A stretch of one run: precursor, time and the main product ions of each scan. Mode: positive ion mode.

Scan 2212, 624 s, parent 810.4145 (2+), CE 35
```
308.167   2
538.363   2
665.795   11
666.413   3
679.933   48
722.395   12
727.390   2
728.008   3
736.442   100
787.787   13
788.414   5
793.077   8
793.892   2
801.398   3
801.998   3
994.309   5
1065.449   10
1066.459   3
1164.473   24
1165.597   5
1221.587   9
1222.610   3
```

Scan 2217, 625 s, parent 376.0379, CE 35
```
307.923   100
308.997   7
```

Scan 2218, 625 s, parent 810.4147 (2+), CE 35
```
308.190   2
538.265   2
555.318   2
665.831   11
666.495   3
679.994   51
722.622   15
728.033   2
736.500   100
788.001   18
793.038   7
801.767   6
994.374   4
1065.461   11
1066.503   3
1164.463   21
1165.515   7
1221.523   11
1222.570   4
```

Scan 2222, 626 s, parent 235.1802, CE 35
```
86.035   100
87.127   5
```

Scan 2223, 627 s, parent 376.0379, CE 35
```
307.973   100
308.997   6
```

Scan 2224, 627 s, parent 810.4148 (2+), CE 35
```
308.171   2
665.812   13
666.426   4
679.927   54
722.484   14
727.589   5
736.493   100
787.996   20
792.701   3
793.516   8
801.728   7
994.340   5
1065.382   10
1066.382   3
1164.504   25
1165.459   8
1221.514   11
1222.578   4
```

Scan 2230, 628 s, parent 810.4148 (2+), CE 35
```
308.240   3
666.002   15
679.773   43
680.399   11
722.529   16
727.695   5
736.437   100
787.966   19
793.103   8
801.711   8
994.332   4
1065.373   10
1066.424   3
1164.476   23
1165.520   9
1221.454   10
1222.613   4
1358.530   3
```

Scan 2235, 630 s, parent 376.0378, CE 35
```
307.931   100
308.941   4
```

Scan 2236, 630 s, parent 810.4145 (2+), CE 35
```
308.251   2
456.189   2
666.033   14
671.283   2
679.274   2
679.985   50
722.534   13
727.720   5
736.439   100
788.065   18
792.765   4
793.526   5
801.241   2
802.042   4
994.485   5
1065.441   9
1164.564   23
1165.538   7
1221.479   11
1222.588   3
1358.637   2
```

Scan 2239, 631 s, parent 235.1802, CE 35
```
86.034   100
87.042   5
```

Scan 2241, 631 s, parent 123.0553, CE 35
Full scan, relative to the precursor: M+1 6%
```
77.972   4
80.064   100
81.871   2
96.104   31
104.122   9
105.969   60
113.132   3
```

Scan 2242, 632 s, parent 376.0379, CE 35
```
307.961   100
```

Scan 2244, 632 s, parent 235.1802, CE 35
```
86.024   100
87.067   5
```

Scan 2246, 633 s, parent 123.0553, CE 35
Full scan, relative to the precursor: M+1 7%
```
78.921   10
80.051   100
88.040   17
96.903   5
104.067   9
105.027   19
106.022   46
```

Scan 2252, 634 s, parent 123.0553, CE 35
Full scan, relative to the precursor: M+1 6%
```
77.026   4
78.904   4
80.051   72
81.087   28
87.958   22
96.114   49
104.047   5
106.005   100
```

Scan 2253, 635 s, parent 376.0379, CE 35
```
307.932   100
308.985   5
```

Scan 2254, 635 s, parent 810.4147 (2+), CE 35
```
308.238   3
439.139   2
665.974   12
679.713   39
680.372   13
722.542   14
727.610   4
736.448   100
787.850   16
788.560   3
792.746   5
793.467   6
801.339   3
802.001   4
994.368   5
1065.427   9
1066.522   3
1164.455   24
1165.498   6
1221.507   12
1222.605   4
```

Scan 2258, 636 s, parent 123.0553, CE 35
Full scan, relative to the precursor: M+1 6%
```
66.924   4
77.892   7
80.108   100
80.988   5
88.011   5
95.103   4
96.070   34
96.946   3
105.028   23
106.102   40
106.939   4
```

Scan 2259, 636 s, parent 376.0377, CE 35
```
307.954   100
308.970   5
```

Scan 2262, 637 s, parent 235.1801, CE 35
```
86.051   100
87.077   5
```

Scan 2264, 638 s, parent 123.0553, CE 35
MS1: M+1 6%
```
77.905   5
80.088   70
81.117   10
82.009   3
87.980   18
90.041   17
95.063   16
96.092   56
99.979   6
103.000   4
104.989   17
105.960   100
```

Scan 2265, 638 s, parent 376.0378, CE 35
```
307.933   100
309.004   6
```

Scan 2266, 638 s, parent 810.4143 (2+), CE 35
```
308.292   2
456.154   2
665.764   13
666.482   3
679.942   56
722.378   12
723.022   3
727.708   5
736.422   100
788.048   18
792.863   2
793.464   5
801.692   6
994.456   6
1065.418   11
1066.476   3
1164.515   24
1165.626   7
1221.464   10
1222.629   4
```

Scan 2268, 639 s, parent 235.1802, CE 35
```
86.028   100
87.070   5
```

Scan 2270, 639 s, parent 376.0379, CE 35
```
307.930   100
308.932   7
```

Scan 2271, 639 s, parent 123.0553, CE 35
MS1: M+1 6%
```
74.028   5
75.959   7
79.111   6
79.920   98
81.084   11
83.043   6
88.049   13
90.038   7
93.951   4
95.132   6
96.898   8
101.984   10
103.867   24
105.948   100
111.120   5
113.046   20
```

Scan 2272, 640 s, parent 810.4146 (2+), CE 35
```
308.255   2
666.027   15
679.904   50
722.379   11
723.004   4
728.054   3
736.436   100
787.897   14
788.518   2
792.787   3
793.541   5
801.576   5
994.479   4
1065.485   10
1066.444   2
1164.458   26
1165.579   7
1221.464   11
1222.471   3
1358.463   2
```

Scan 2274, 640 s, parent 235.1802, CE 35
```
86.018   100
87.050   5
```

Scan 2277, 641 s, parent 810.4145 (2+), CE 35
```
308.199   6
665.775   14
666.478   18
671.303   5
679.752   54
680.502   48
722.606   25
723.432   5
727.557   7
736.266   98
736.994   100
788.086   28
788.986   6
793.528   12
994.342   9
1065.464   14
1066.433   8
1164.542   32
1165.533   19
1166.545   6
1221.487   17
1222.548   8
```

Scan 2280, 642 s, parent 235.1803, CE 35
```
86.020   100
87.076   6
```

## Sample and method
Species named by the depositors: Cucurbita maxima
Instrument: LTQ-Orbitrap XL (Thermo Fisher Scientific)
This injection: treatment: boiled; organism: Cucurbita maxima; isolate: KDRI2022_SE67_CM0001; tissue: fruit
Title: LC-MS analysis of boiled squash
